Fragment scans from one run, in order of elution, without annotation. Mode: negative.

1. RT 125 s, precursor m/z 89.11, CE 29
88.73: 100
87.87: 13

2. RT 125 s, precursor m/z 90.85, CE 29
90.78: 100
88.92: 1
75.89: 1
76.89: 1

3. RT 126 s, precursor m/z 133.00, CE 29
132.92: 100
114.89: 5

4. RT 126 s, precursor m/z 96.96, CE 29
96.70: 100
52.80: 3

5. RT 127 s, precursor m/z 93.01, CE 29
92.70: 100
73.98: 1

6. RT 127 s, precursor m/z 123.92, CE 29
61.75: 100
79.65: 62
123.99: 48
104.85: 19
78.94: 15
103.98: 8
105.95: 5

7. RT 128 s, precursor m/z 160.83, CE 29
116.83: 100
130.82: 47
132.92: 19
112.87: 17
100.86: 15
160.94: 13
88.68: 12
96.81: 11
72.75: 10
84.89: 10

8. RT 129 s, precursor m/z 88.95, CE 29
88.76: 100
87.90: 16

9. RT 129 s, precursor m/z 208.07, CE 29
163.93: 100
119.89: 21
121.05: 9
145.90: 8
189.95: 6
164.95: 5

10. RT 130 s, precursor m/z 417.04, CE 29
208.08: 100

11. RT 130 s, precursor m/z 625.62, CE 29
415.33: 100
416.24: 30
414.27: 21

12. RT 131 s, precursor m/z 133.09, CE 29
132.83: 100
114.90: 7

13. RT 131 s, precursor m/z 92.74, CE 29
92.90: 100
91.78: 18

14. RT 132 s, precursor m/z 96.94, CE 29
96.76: 100
52.75: 3

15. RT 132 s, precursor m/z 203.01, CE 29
158.87: 100
115.98: 27
141.95: 11
185.96: 11
159.88: 9
172.83: 5

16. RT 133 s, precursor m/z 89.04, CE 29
88.70: 100
59.97: 1

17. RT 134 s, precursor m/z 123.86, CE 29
79.58: 100
61.71: 92
123.91: 61
104.95: 20
103.90: 7
92.67: 7
78.67: 7
105.91: 6

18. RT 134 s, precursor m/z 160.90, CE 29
116.88: 100
130.90: 54
132.90: 28
160.95: 27
112.80: 26
142.82: 23
88.77: 19
100.80: 18
96.80: 17
114.70: 12

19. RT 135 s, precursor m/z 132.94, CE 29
132.84: 100
114.98: 5

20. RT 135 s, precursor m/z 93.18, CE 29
90.90: 100
73.02: 39

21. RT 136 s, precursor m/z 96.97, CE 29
96.68: 100
52.76: 3

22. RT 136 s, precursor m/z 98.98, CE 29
98.66: 100
54.68: 4

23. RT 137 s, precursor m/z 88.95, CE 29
88.65: 100
75.94: 1

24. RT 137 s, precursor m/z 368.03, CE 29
178.93: 100
350.06: 72
250.76: 7
160.95: 4

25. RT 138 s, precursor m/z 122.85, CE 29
122.91: 100
104.80: 7
77.84: 7
59.63: 6
103.75: 4
58.89: 3

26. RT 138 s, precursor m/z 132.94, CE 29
132.85: 100
114.77: 5

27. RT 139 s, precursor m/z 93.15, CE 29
92.79: 100
60.79: 1
73.94: 1

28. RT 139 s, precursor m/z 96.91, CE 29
96.66: 100
52.74: 2

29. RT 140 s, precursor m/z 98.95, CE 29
98.66: 100
54.71: 3

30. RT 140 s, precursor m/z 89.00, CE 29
88.74: 100
87.79: 12

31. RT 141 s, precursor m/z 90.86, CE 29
90.71: 100
88.90: 1
76.92: 1

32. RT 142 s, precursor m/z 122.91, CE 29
122.93: 100
104.88: 11
103.84: 9
58.61: 8
59.72: 5
77.81: 5
94.75: 3
78.96: 2
94.09: 1
102.03: 1

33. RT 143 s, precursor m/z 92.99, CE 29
92.79: 100
73.90: 1

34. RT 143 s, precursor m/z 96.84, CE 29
96.64: 100
52.85: 2

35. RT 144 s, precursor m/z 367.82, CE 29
350.28: 100
349.61: 20
179.07: 5

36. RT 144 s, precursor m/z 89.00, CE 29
88.78: 100
75.93: 1
70.92: 1

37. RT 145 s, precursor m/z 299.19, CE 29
178.91: 100
118.83: 61
142.93: 50
112.79: 39
160.90: 38
130.81: 28
100.82: 26
88.87: 24
148.81: 14
281.94: 4

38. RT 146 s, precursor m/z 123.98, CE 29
61.77: 100
79.68: 61
123.86: 52
104.89: 18
79.04: 13
103.99: 6
59.77: 5
106.03: 4

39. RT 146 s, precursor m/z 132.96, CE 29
132.92: 100
114.77: 6

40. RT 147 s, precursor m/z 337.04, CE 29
190.93: 100
163.07: 8
172.95: 6

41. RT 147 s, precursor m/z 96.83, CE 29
96.74: 100
52.75: 3

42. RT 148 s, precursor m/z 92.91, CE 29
92.81: 100
60.90: 1

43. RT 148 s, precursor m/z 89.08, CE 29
88.84: 100
74.89: 1

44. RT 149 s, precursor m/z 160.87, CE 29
116.68: 100
130.90: 44
160.95: 25
112.74: 24
88.79: 20
132.97: 19
96.78: 14
72.77: 13
100.81: 12
142.95: 11

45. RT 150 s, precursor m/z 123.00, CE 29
122.89: 100
58.75: 8
103.59: 7
59.77: 7
77.85: 4
104.86: 3
93.87: 3
61.80: 3
79.97: 1
76.91: 1

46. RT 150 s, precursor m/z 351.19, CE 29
249.01: 100
333.11: 22
112.89: 10
250.12: 8
230.96: 7

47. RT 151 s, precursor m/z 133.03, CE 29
132.94: 100
114.90: 8
88.88: 1

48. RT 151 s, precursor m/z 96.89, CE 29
96.77: 100
52.67: 3

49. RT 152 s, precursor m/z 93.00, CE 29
92.70: 100
73.93: 1
72.99: 1
70.95: 1
59.92: 1

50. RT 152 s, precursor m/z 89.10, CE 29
88.79: 100
70.91: 1

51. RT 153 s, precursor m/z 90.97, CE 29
90.72: 100
89.77: 14

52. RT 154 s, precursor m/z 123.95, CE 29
61.68: 100
79.70: 67
123.93: 59
104.78: 16
103.80: 7
78.49: 6
91.97: 6

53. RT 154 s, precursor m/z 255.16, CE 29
255.24: 100
161.01: 68
211.11: 57
92.81: 47
241.01: 39
236.92: 38
231.97: 31
212.07: 15
242.02: 13
228.83: 12

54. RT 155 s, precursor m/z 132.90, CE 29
132.99: 100
114.89: 7
88.91: 1
100.95: 1

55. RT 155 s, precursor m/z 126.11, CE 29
125.91: 100
124.91: 14

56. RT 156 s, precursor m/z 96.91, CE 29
96.71: 100
52.69: 3

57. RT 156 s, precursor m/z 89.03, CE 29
88.75: 100
87.88: 12

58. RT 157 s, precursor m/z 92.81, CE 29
92.94: 100
73.95: 1

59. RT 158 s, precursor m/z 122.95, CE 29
122.87: 100
77.75: 7
104.94: 4
104.03: 3
79.41: 3
59.82: 2
90.93: 1
94.90: 1
73.99: 1

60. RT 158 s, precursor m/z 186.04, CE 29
166.89: 100
124.81: 45
123.92: 39
167.81: 39
147.97: 38
146.85: 31
140.86: 28
165.82: 25
91.79: 24
90.77: 17

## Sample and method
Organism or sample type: Nicotiana tabacum
Preparation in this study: Lyophilized leaf (6 mg) extracted in methanol with recovery standards on a MicroLab STAR system; split for LC and GC. LC-MS on Thermo LTQ in positive and negative ion modes.
Material: leaf
Strain: White Burley
Method: LC-MS negative ion mode, Thermo LTQ
Dataset: M-CMV infected Nicotiana tabacum
